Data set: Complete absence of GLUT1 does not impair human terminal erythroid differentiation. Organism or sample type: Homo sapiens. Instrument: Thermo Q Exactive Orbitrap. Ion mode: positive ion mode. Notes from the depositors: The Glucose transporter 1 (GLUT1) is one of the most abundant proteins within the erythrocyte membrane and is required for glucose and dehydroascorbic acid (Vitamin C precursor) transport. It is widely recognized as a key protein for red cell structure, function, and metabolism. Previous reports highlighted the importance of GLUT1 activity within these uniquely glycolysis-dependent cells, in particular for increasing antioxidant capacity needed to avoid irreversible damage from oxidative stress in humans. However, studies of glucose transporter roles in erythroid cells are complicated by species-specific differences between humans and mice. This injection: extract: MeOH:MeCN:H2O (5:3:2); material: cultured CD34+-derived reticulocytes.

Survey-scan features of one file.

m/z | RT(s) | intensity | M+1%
589.8435 | 130 | 6.7e4 | -
97.0766 | 130 | 6.4e4 | -
153.1134 | 130 | 4.1e4 | -
109.0764 | 130 | 3.4e4 | -
70.0660 | 130 | 3.2e4 | -
207.0174 | 130 | 3.0e4 | -
113.1077 | 130 | 2.9e4 | -
99.0922 | 130 | 2.8e4 | -
96.0688 | 130 | 2.7e4 | -
369.3836 | 130 | 2.1e4 | -
181.0143 | 130 | 1.9e4 | -
167.1291 | 130 | 1.7e4 | -
305.2320 | 130 | 1.7e4 | -
140.9956 | 130 | 1.6e4 | -
101.1078 | 130 | 1.5e4 | -
107.0608 | 130 | 1.4e4 | -
152.1182 | 130 | 1.4e4 | -
277.2157 | 130 | 1.3e4 | -
321.2033 | 130 | 1.1e4 | -
325.2349 | 130 | 1.0e4 | -
97.0640 | 130 | 9.6e3 | -
543.3398 | 131 | 2.2e5 | 75
565.3528 | 131 | 2.2e5 | 64
502.2924 | 131 | 1.3e5 | 26
545.8175 | 131 | 8.0e4 | 58
567.8304 | 131 | 6.2e4 | -
669.4574 | 131 | 6.0e4 | -
533.4309 | 131 | 3.9e4 | 36
281.1648 | 131 | 3.6e4 | -
524.2747 | 131 | 3.4e4 | -
186.1852 | 131 | 1.5e4 | -
537.3391 | 131 | 9.3e3 | -
371.1171 | 131 | 2.1e5 | -
521.3268 | 131 | 2.0e5 | 61
499.3136 | 131 | 1.1e5 | -
625.4313 | 131 | 1.0e5 | 58
523.8044 | 131 | 6.9e4 | 62
647.4445 | 131 | 6.6e4 | 74
501.7913 | 131 | 6.1e4 | -
255.2316 | 131 | 5.8e4 | -
317.2071 | 131 | 3.5e4 | -
237.2211 | 131 | 3.4e4 | -
227.2004 | 131 | 3.4e4 | -
179.1429 | 131 | 1.2e4 | -
184.8889 | 131 | 1.0e4 | -
603.4182 | 132 | 9.1e4 | 77
936.5673 | 132 | 4.4e4 | -
559.3921 | 132 | 2.0e5 | 59
581.4052 | 132 | 1.4e5 | 61
924.2687 | 132 | 1.1e5 | 82
293.2084 | 132 | 9.1e4 | -
804.4881 | 132 | 8.4e4 | -
271.2264 | 132 | 6.1e4 | -
253.2160 | 132 | 5.9e4 | -
561.8696 | 132 | 5.8e4 | -
583.8829 | 132 | 3.5e4 | -
315.1902 | 132 | 2.7e4 | -
400.3782 | 132 | 2.3e4 | -
225.2211 | 132 | 1.5e4 | -
341.0175 | 132 | 1.3e4 | -
342.2999 | 132 | 1.0e4 | -
537.3790 | 133 | 1.9e5 | 54
221.1535 | 133 | 1.5e5 | -
165.0910 | 133 | 1.2e5 | -
760.4627 | 133 | 7.0e4 | -
539.8566 | 133 | 5.8e4 | -
470.3683 | 133 | 5.1e4 | -
426.3421 | 133 | 4.9e4 | -
492.4046 | 133 | 2.7e4 | -
929.2227 | 133 | 1.9e4 | -
952.2996 | 133 | 1.7e4 | 91
289.1535 | 133 | 2.2e5 | -
515.3661 | 133 | 2.1e5 | 58
211.1092 | 133 | 1.4e5 | -
98.9847 | 133 | 1.2e5 | -
417.3446 | 133 | 9.1e4 | -
495.8302 | 133 | 8.5e4 | 53
716.4355 | 133 | 7.1e4 | 49
672.4095 | 133 | 6.3e4 | -
235.1691 | 133 | 5.9e4 | -
517.8435 | 133 | 5.7e4 | -
198.1851 | 133 | 5.5e4 | -
155.0467 | 133 | 4.7e4 | -
382.3158 | 133 | 3.9e4 | -
338.2896 | 133 | 3.2e4 | -
536.4151 | 133 | 2.7e4 | -
140.0106 | 133 | 2.6e4 | -
387.2712 | 133 | 2.5e4 | -
930.2238 | 133 | 1.9e4 | 90
195.1227 | 133 | 1.4e4 | -
203.1430 | 133 | 1.4e4 | -
686.2003 | 133 | 1.1e4 | -
449.3265 | 134 | 2.2e5 | 44
293.1743 | 134 | 1.5e5 | -
448.3627 | 134 | 1.0e5 | 23
200.2007 | 134 | 8.1e4 | -
492.3888 | 134 | 7.8e4 | -
473.8173 | 134 | 7.7e4 | 52
404.3366 | 134 | 5.3e4 | -
335.2189 | 134 | 5.1e4 | -
